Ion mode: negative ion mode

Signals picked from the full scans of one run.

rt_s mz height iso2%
244 809.190 6.1e0 -
244 880.320 1.8e1 -
244 932.241 1.0e1 -
244 146.947 7.3e0 -
245 386.116 5.3e0 -
245 199.852 4.1e0 -
245 134.984 1.3e1 -
246 206.982 1.1e1 -
247 447.047 2.8e1 -
247 785.236 1.3e1 -
247 199.098 1.4e1 -
247 136.875 8.1e0 -
248 552.189 1.7e1 -
249 593.151 5.7e1 -
249 675.127 1.5e1 -
249 132.870 9.1e0 -
249 595.162 7.1e0 -
250 567.135 3.1e1 -
250 462.127 2.2e1 -
250 162.983 8.1e0 -
250 127.869 7.1e0 -
250 103.923 1.4e1 -
251 447.058 3.1e1 -
251 461.132 2.8e1 -
251 183.014 2.2e1 -
251 421.988 1.1e1 -
251 217.860 9.1e0 -
251 117.932 8.1e0 -
251 433.202 3.1e1 -
251 486.110 9.8e0 -
251 173.874 7.1e0 -
251 178.860 5.1e0 -
252 513.208 5.2e1 -
252 149.025 1.4e1 -
252 535.149 8.1e0 -
252 785.196 7.1e0 -
253 115.003 1.3e1 -
253 174.878 5.1e0 -
253 769.207 3.0e1 -
253 134.869 1.3e1 -
